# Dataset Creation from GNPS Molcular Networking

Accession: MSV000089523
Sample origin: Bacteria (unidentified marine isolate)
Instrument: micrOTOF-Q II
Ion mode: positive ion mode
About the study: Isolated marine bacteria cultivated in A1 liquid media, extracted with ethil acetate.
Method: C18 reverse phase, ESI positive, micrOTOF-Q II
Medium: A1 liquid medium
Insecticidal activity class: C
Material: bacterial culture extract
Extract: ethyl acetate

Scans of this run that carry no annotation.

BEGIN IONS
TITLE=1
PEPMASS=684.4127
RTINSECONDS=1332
95.081 70
109.023 34
109.100 113
111.117 62
123.164 40
127.032 34
293.135 47
299.197 47
305.097 39
313.267 135
317.267 72
325.106 38
325.272 157
326.285 74
331.277 67
336.107 111
337.091 51
343.284 420
344.292 78
347.190 49
355.072 51
371.267 39
378.203 36
397.297 190
398.293 47
415.302 999
416.309 170
419.235 37
446.192 36
514.283 71
521.100 51
535.876 40
541.332 123
542.338 66
681.395 56
682.469 73
END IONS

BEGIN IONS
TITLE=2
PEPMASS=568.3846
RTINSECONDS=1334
92.049 277
109.105 438
115.071 593
116.025 303
130.070 309
131.071 393
171.092 283
262.140 335
265.174 342
283.188 283
289.135 303
290.121 316
300.727 322
307.232 283
313.078 477
327.197 599
331.150 406
347.287 316
351.099 560
359.209 296
371.223 941
378.112 335
415.245 502
440.162 309
459.284 999
460.283 367
464.085 296
520.325 702
527.373 361
535.368 290
536.324 477
547.334 400
553.942 354
564.360 554
565.318 522
566.305 657
END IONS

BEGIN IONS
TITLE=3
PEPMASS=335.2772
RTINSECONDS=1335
97.093 322
101.006 356
109.099 220
110.063 288
114.087 322
130.066 144
135.151 169
141.096 381
198.877 423
260.155 415
261.231 135
261.932 102
263.073 237
268.112 381
274.224 542
277.218 212
283.190 186
287.734 102
287.980 135
288.206 322
290.122 339
290.252 347
293.106 254
293.208 305
299.212 440
301.213 195
301.962 152
302.231 347
307.098 525
307.249 169
309.074 415
317.105 135
319.222 999
319.887 203
320.009 432
333.320 356
END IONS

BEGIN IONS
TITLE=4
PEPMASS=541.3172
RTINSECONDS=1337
107.083 91
117.080 66
121.062 60
133.088 69
257.095 73
270.031 68
273.101 83
283.254 248
284.040 65
293.208 84
327.185 65
352.214 66
359.173 63
359.259 78
365.215 242
366.217 63
379.194 65
403.257 255
404.276 61
409.263 66
421.273 999
422.278 302
425.236 81
428.153 71
449.264 118
450.273 71
455.287 144
463.289 84
481.295 607
482.298 116
483.310 107
505.322 60
507.290 129
525.243 70
538.359 74
539.317 146
END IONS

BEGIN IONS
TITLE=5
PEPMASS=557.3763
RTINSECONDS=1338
95.042 57
105.062 61
109.088 44
159.066 50
255.204 44
257.089 45
301.178 56
313.084 58
313.209 45
327.182 48
329.030 49
343.175 57
347.041 47
348.147 49
349.257 79
358.267 46
374.149 63
381.006 46
385.250 46
392.311 51
394.306 999
395.309 299
443.276 45
455.305 50
463.250 54
490.718 51
510.942 48
523.308 94
538.373 46
539.281 45
540.320 54
542.272 48
554.342 48
554.486 47
555.351 111
557.369 599
END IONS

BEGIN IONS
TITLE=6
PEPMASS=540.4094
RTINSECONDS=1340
95.084 223
107.094 181
109.102 301
157.132 168
289.199 213
292.063 566
297.170 356
297.271 184
327.203 184
349.236 213
365.205 204
382.147 178
385.230 181
386.235 184
392.080 178
395.172 168
404.261 188
409.166 217
421.270 999
422.272 301
425.250 320
439.296 181
443.297 191
455.316 527
456.324 194
468.142 171
471.266 230
481.288 747
482.311 291
489.280 191
490.277 197
496.282 178
523.364 430
524.405 207
538.204 213
538.395 423
END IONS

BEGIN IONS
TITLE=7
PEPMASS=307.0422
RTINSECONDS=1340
95.074 114
96.040 83
97.044 29
103.053 117
107.080 257
109.030 78
110.058 176
112.076 100
113.110 57
115.050 100
124.982 40
128.105 121
133.086 183
136.975 76
141.168 83
145.120 40
151.022 97
151.095 202
248.111 67
261.208 102
263.128 71
263.211 83
264.089 219
269.774 45
273.056 45
274.058 197
287.152 52
287.284 64
289.050 185
289.210 83
291.253 999
291.993 81
292.199 62
305.186 83
307.046 159
END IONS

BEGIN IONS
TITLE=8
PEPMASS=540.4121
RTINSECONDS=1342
101.054 180
106.062 163
115.076 345
129.036 163
157.122 433
158.124 163
270.082 213
281.222 176
283.260 203
292.116 180
297.247 369
309.239 261
336.112 203
346.046 163
346.164 163
365.203 559
397.327 180
402.299 210
407.178 271
408.216 234
421.279 261
426.134 213
427.821 180
444.334 173
456.319 268
463.287 247
480.191 169
481.292 494
499.292 173
503.376 190
504.283 207
521.207 220
523.377 999
524.382 941
537.466 274
538.326 481
END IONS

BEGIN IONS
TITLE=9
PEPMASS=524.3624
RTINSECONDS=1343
91.048 57
95.080 74
101.066 84
106.030 63
107.069 116
109.111 77
116.066 62
123.082 66
128.057 72
268.131 79
315.191 57
335.240 56
339.111 68
344.227 83
351.150 62
353.191 75
355.248 72
361.135 85
371.221 129
387.141 61
395.142 56
397.175 57
401.295 84
407.277 71
415.262 89
425.292 56
447.152 61
469.319 95
471.352 74
473.320 93
489.296 69
505.351 84
508.113 78
511.367 57
522.161 111
522.354 999
END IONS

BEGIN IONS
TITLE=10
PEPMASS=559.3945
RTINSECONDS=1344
101.070 227
117.090 310
118.070 209
119.080 222
121.064 262
145.105 209
247.122 253
262.147 240
275.150 270
284.110 222
286.033 214
297.076 196
307.236 192
311.279 209
315.277 192
318.200 222
327.002 227
336.097 297
357.351 196
365.252 244
379.271 270
383.247 231
394.311 602
410.155 227
425.291 262
459.271 236
499.218 231
506.336 209
520.330 236
523.281 297
525.326 214
526.250 314
542.333 227
544.324 349
556.407 231
557.361 999
END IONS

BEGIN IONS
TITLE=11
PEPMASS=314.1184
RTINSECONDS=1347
95.079 213
100.069 234
105.075 194
115.056 837
116.048 135
117.081 113
145.094 116
170.057 116
220.220 124
252.093 118
253.081 116
255.092 145
256.094 153
265.091 132
266.081 886
267.087 544
267.187 121
268.099 372
269.096 186
269.215 135
270.141 132
277.079 162
277.213 261
279.226 207
280.199 202
284.085 121
285.107 164
286.119 164
294.094 199
295.085 999
296.094 229
297.106 318
297.261 460
302.101 178
312.093 137
312.175 167
END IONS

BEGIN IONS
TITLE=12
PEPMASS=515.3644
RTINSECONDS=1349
106.094 222
107.073 260
110.991 157
111.082 157
118.958 210
119.974 168
126.100 249
130.060 157
160.081 180
263.099 188
267.083 168
273.211 226
279.181 253
287.115 203
297.163 172
299.151 188
305.058 161
307.191 237
315.185 195
321.117 218
330.294 245
337.239 214
339.202 210
344.272 199
345.083 222
355.237 230
363.114 168
368.141 218
398.053 161
433.261 222
445.244 165
449.277 172
484.213 184
498.344 287
499.345 272
513.332 999
END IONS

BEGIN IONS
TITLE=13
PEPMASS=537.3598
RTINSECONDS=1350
96.038 145
97.058 129
115.066 137
117.076 192
130.069 208
139.067 116
157.125 166
236.940 124
269.220 243
271.106 235
272.089 124
291.207 198
302.264 134
304.178 119
309.218 140
315.231 261
323.209 142
324.133 150
327.069 163
367.270 174
367.355 119
369.223 129
384.322 134
411.276 124
417.215 129
421.262 155
423.245 163
453.287 161
457.340 177
495.335 190
501.309 221
503.194 140
518.321 121
523.384 999
534.348 250
535.273 311
END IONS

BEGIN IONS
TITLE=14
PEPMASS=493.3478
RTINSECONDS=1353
95.080 75
105.025 60
105.069 60
106.071 71
106.996 57
107.103 68
109.124 97
110.006 56
111.085 60
117.077 61
130.041 110
282.227 58
293.210 57
303.125 84
311.219 60
313.271 999
314.275 282
317.873 66
318.275 57
329.232 89
331.294 58
332.287 75
335.234 267
339.286 170
353.250 239
355.262 275
367.675 75
371.256 430
371.369 81
372.241 155
373.271 91
457.326 129
458.325 80
459.269 72
491.224 60
491.316 80
END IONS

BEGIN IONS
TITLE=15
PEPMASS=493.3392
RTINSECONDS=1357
95.065 39
105.074 42
109.093 82
111.112 111
119.088 39
123.128 39
124.076 39
129.049 35
130.040 42
133.106 36
151.199 46
256.100 37
257.254 73
313.273 999
314.267 207
315.285 65
331.273 146
332.283 36
335.258 50
339.300 45
353.249 138
355.242 47
362.125 39
368.283 46
371.262 141
372.267 91
386.129 51
396.284 39
423.316 37
431.153 39
433.438 41
446.093 37
446.201 41
462.101 39
473.298 41
491.301 41
END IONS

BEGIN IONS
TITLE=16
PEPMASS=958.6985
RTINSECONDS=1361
257.107 278
283.191 243
284.259 291
305.104 257
307.185 250
308.265 506
313.280 257
314.099 291
331.274 298
347.087 284
380.031 257
408.340 236
409.262 236
415.322 257
428.179 312
468.287 236
484.096 284
493.258 291
513.146 257
519.136 236
533.486 298
571.222 298
572.235 264
608.110 298
610.377 270
646.252 257
672.425 250
677.386 999
678.356 548
723.193 278
733.270 278
816.427 278
817.392 257
823.532 236
826.292 305
848.271 250
END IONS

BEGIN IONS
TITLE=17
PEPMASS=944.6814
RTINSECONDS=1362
276.144 99
277.140 156
278.022 181
291.107 142
292.094 135
310.244 120
322.212 117
329.094 117
331.284 156
387.099 152
431.128 128
436.163 103
503.955 124
505.322 131
507.153 124
531.136 124
567.239 113
572.154 138
583.259 113
616.316 142
617.436 117
627.313 113
635.371 110
666.261 124
677.372 999
678.365 287
692.483 120
711.308 131
751.366 117
752.312 124
773.441 99
784.371 128
833.346 103
848.203 259
859.515 99
862.398 99
END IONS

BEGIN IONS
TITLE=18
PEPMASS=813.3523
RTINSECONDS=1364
113.000 37
114.047 49
172.102 31
287.116 32
313.271 32
336.060 34
338.100 37
343.213 60
373.356 41
384.257 39
397.122 35
401.121 37
401.224 43
417.104 36
425.325 33
443.117 37
469.214 34
478.876 42
484.152 33
501.429 33
514.257 37
515.314 141
516.340 53
536.181 33
544.305 44
558.249 33
567.339 36
608.235 36
677.369 834
678.378 999
679.365 209
680.354 83
685.101 32
689.624 38
760.519 32
761.218 36
END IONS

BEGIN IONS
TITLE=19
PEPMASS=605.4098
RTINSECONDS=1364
89.059 551
121.066 643
130.075 494
186.144 494
270.029 666
277.219 608
288.186 517
290.135 494
304.035 505
309.173 999
318.088 551
321.246 597
322.261 586
328.200 528
339.363 608
345.214 517
379.249 551
402.198 517
405.319 769
410.356 494
415.032 551
421.301 666
427.228 551
443.307 586
450.255 517
482.130 781
545.311 678
546.303 528
561.323 689
573.198 517
588.354 632
589.359 769
590.341 562
591.344 620
602.309 540
603.310 896
END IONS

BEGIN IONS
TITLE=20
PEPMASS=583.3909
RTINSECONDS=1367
91.048 213
92.052 221
130.087 197
133.091 225
269.138 229
270.120 233
277.212 715
279.149 261
301.706 209
302.205 272
310.058 201
321.247 454
323.230 332
326.200 201
329.149 197
358.199 221
370.236 217
385.261 296
387.296 225
397.276 201
403.259 999
404.155 245
404.266 320
405.263 225
408.269 280
409.277 280
413.091 213
413.240 253
431.245 225
433.267 612
441.162 265
463.278 880
464.295 458
467.196 221
482.241 217
581.230 280
END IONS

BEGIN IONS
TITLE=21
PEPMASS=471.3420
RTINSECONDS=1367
89.054 225
95.047 269
105.061 320
107.088 685
108.047 225
110.055 241
133.093 320
144.068 286
271.106 219
273.142 241
273.264 275
274.116 230
290.172 230
305.281 258
308.051 225
308.184 219
312.121 236
317.203 297
333.245 230
334.141 236
335.235 466
337.231 281
355.269 258
359.210 225
391.318 230
393.333 342
397.235 320
407.347 230
409.153 269
411.293 258
420.340 342
429.304 752
433.354 483
435.314 230
457.411 225
469.303 999
END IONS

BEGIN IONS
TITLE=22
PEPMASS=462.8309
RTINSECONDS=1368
91.047 188
98.980 999
103.050 259
105.033 188
115.036 198
116.012 203
117.066 226
119.086 193
122.058 236
130.089 198
140.079 226
158.101 188
170.004 207
282.076 250
301.095 372
308.087 273
329.189 203
345.165 198
352.261 203
356.099 226
373.299 198
376.082 198
383.215 188
384.138 193
386.021 236
395.166 203
397.267 217
399.240 188
403.258 646
404.258 231
416.125 349
430.284 188
443.311 523
445.359 254
460.238 269
461.221 358
END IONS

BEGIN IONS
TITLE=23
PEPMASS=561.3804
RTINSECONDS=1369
91.056 190
97.032 183
103.054 316
121.064 496
133.087 212
265.170 298
275.174 237
277.209 999
279.151 241
284.123 180
289.161 500
292.865 187
309.185 237
311.206 223
312.187 187
317.098 187
319.161 316
321.240 183
345.747 187
353.037 251
353.222 280
363.203 205
365.205 208
377.166 187
399.079 212
404.237 187
407.210 190
410.291 190
426.106 212
426.407 259
435.154 201
445.183 270
446.241 190
451.228 334
545.347 262
559.291 385
END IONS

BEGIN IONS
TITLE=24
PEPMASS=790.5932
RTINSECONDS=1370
106.996 39
115.073 45
117.087 60
118.088 49
181.943 44
291.217 119
292.212 55
294.045 39
322.099 45
336.105 51
355.139 41
356.268 40
365.188 46
391.189 54
397.329 49
399.469 43
408.231 47
445.113 39
460.186 44
473.255 41
475.252 40
483.369 62
537.244 41
542.371 45
599.435 50
605.544 316
607.330 41
611.108 39
677.371 69
678.428 41
773.552 183
774.554 68
775.319 41
775.538 64
776.539 49
790.591 999
END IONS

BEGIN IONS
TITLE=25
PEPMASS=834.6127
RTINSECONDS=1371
105.065 309
107.010 282
115.072 268
117.103 255
119.088 268
120.043 261
277.161 309
314.988 463
353.746 295
356.182 268
379.155 288
403.170 355
407.274 483
408.200 261
408.320 261
429.130 282
431.248 275
435.302 342
451.211 302
468.249 335
509.445 309
515.258 315
520.531 268
531.341 268
556.927 261
575.294 342
630.396 309
659.288 268
700.294 268
740.319 335
803.359 315
817.459 550
818.584 603
819.569 885
820.566 449
834.608 999
END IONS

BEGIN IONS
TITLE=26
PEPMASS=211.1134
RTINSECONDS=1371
96.042 172
98.060 383
98.980 247
109.062 143
115.055 999
124.073 97
125.057 218
127.079 129
141.048 118
142.058 115
149.134 39
193.069 82
END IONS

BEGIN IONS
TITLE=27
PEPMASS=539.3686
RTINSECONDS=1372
107.091 471
118.075 383
119.081 271
121.066 378
122.059 261
130.084 276
133.079 290
270.023 224
277.213 999
279.228 285
282.149 252
305.048 229
309.875 224
321.240 276
327.211 219
329.036 261
333.068 238
353.221 392
365.233 257
366.224 219
374.246 285
379.209 285
395.096 224
396.139 294
399.276 224
421.280 579
425.232 294
430.756 266
485.323 327
495.367 243
496.257 299
501.319 252
504.316 261
505.350 280
535.369 229
537.373 453
END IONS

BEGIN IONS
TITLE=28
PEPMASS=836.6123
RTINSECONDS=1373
238.129 591
305.974 971
309.184 605
320.022 746
323.056 746
361.284 535
363.236 591
364.205 549
374.101 507
389.217 577
397.250 830
400.166 521
401.172 647
402.255 647
407.210 549
409.212 507
433.335 549
462.076 507
462.227 619
472.370 563
478.068 661
479.322 718
499.406 563
509.288 507
530.292 535
531.171 563
552.070 676
600.596 507
601.381 788
625.207 563
637.262 633
693.505 577
702.409 535
803.235 507
819.556 605
820.596 999
END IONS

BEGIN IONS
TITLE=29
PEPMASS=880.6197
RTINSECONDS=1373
98.978 246
107.082 191
203.783 221
276.087 211
281.077 191
281.205 226
317.285 226
329.238 181
335.830 166
354.188 281
363.233 176
367.128 296
369.258 201
379.261 201
387.275 999
388.361 171
389.078 156
397.299 196
407.165 161
408.302 156
422.202 211
428.247 226
429.110 201
441.155 166
451.328 221
466.207 176
478.251 246
514.117 186
535.234 201
594.946 226
615.307 201
626.366 166
632.222 251
771.488 181
849.469 191
866.629 161
END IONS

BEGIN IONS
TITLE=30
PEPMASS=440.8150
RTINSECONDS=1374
112.082 469
123.117 439
129.062 489
141.114 459
144.087 500
267.206 439
273.099 439
276.121 418
277.058 408
279.237 408
293.133 856
301.713 581
303.125 387
321.197 500
323.222 459
326.212 408
339.884 510
342.123 408
345.206 540
346.265 591
350.092 622
360.323 428
369.182 439
374.113 449
383.259 469
386.302 428
387.280 459
399.208 581
400.912 459
403.281 571
405.326 459
406.153 398
423.239 398
424.186 408
425.327 510
439.288 999
END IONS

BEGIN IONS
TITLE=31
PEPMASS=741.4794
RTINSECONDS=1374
105.069 999
109.097 283
123.077 192
130.037 165
133.092 364
273.731 216
293.235 165
295.095 189
309.269 250
313.113 213
328.190 169
332.107 172
335.186 213
341.216 206
346.724 213
362.254 169
371.204 165
378.117 189
383.318 165
385.227 186
412.068 196
415.334 310
417.219 206
417.347 192
419.256 226
430.225 172
451.195 182
459.358 209
516.198 196
551.506 273
559.247 230
611.383 230
705.940 169
738.446 233
739.229 226
739.449 317
END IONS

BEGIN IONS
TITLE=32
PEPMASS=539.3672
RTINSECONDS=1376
91.046 139
101.089 147
105.073 136
107.078 297
119.078 251
121.066 566
122.064 297
131.071 334
133.081 326
149.097 144
265.169 286
270.030 382
273.107 195
277.216 999
278.213 443
279.211 198
299.181 187
303.144 147
303.223 299
321.241 443
323.199 163
337.129 192
353.201 214
388.214 147
395.113 176
395.284 195
403.202 182
405.202 179
452.298 171
459.283 142
462.137 184
481.290 206
503.315 200
524.219 195
536.344 184
537.345 235
END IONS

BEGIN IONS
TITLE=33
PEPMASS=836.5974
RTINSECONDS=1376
111.114 61
118.096 67
133.105 83
134.130 64
255.787 61
290.747 76
309.184 104
319.146 83
327.140 102
329.112 66
346.078 66
352.007 80
353.229 69
360.055 76
362.940 64
391.294 66
396.330 92
405.249 61
418.154 73
471.187 61
478.288 78
489.301 66
505.359 67
516.298 76
537.137 71
538.494 67
552.254 64
571.093 64
677.357 95
678.349 99
680.421 88
685.371 69
801.402 74
820.558 126
821.553 159
836.593 999
END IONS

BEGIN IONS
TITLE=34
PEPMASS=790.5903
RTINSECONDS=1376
111.116 20
115.075 45
117.086 54
133.086 22
265.158 26
273.246 26
291.221 60
292.210 26
293.226 19
300.771 29
301.214 22
309.230 33
313.285 25
315.152 20
331.279 63
332.188 22
347.146 21
349.265 51
403.100 19
407.296 71
417.170 22
465.336 34
466.346 32
477.248 20
484.351 39
504.258 22
515.303 19
605.543 188
656.396 20
677.369 37
773.566 179
774.549 74
775.537 76
776.554 60
783.965 26
790.588 999
END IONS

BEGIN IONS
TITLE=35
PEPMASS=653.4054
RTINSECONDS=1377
97.061 60
105.069 480
121.091 55
127.036 80
127.110 57
148.081 59
283.106 53
284.183 60
294.195 72
300.108 55
310.120 81
310.210 57
311.166 60
313.277 999
314.277 108
318.148 59
327.069 53
331.288 653
332.273 72
338.081 79
339.210 54
356.154 59
373.241 92
385.227 59
399.224 55
401.302 57
421.286 65
424.337 60
428.129 66
445.324 66
467.175 65
478.363 65
501.328 75
519.213 54
650.452 85
651.361 116
END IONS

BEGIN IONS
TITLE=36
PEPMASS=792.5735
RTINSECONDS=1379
89.059 15
115.081 15
131.069 15
133.078 15
274.244 22
291.213 15
313.276 15
330.125 15
353.220 31
357.174 13
372.203 14
379.179 14
388.224 14
390.195 14
395.335 15
397.252 24
399.247 16
467.350 18
468.151 13
485.294 18
535.293 15
601.932 18
605.554 434
606.556 125
607.562 35
634.385 15
635.371 16
643.480 15
677.401 32
678.391 18
707.272 14
775.539 127
776.547 200
776.739 15
777.516 14
792.570 999
END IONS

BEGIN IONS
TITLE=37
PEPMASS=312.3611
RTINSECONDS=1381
105.063 6
266.078 37
267.086 26
282.107 7
295.085 27
295.230 6
296.094 10
312.362 999
END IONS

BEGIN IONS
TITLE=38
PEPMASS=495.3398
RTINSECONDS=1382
91.047 302
104.052 128
105.073 134
119.084 223
121.062 430
124.080 197
130.051 213
133.085 722
147.078 191
277.220 999
278.217 415
299.257 740
303.241 107
304.236 160
308.143 111
309.185 150
317.276 194
321.247 213
324.318 107
327.194 144
328.221 120
339.280 677
340.288 178
349.060 120
353.216 128
377.154 207
397.276 138
400.135 105
425.346 116
444.352 118
457.177 103
459.346 113
469.177 109
480.358 211
492.294 186
493.387 203
END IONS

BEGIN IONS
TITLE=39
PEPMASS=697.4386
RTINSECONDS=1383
96.043 38
105.070 999
106.072 53
117.097 46
131.080 40
265.047 37
265.257 56
269.142 39
320.192 38
329.163 36
338.099 39
349.710 38
350.232 47
371.306 38
373.214 98
375.237 49
383.761 47
397.241 38
401.267 50
410.246 37
441.266 38
454.382 36
457.232 36
483.269 38
523.475 39
534.299 45
579.531 42
636.894 47
663.446 42
680.505 37
682.544 48
688.958 41
694.337 46
695.378 88
695.504 55
697.432 68
END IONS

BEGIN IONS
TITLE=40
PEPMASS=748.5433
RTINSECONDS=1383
133.092 14
177.124 7
268.167 9
270.029 7
273.247 9
275.116 7
283.171 10
293.213 8
309.191 23
327.191 10
347.093 11
353.208 18
365.101 15
376.178 10
397.241 13
409.172 7
437.223 12
441.264 10
485.291 13
591.356 16
686.042 7
688.474 8
691.384 55
692.400 14
730.172 9
731.509 259
732.520 130
732.750 8
733.524 19
742.206 8
745.195 9
745.508 12
746.226 13
746.434 11
746.501 13
748.538 999
END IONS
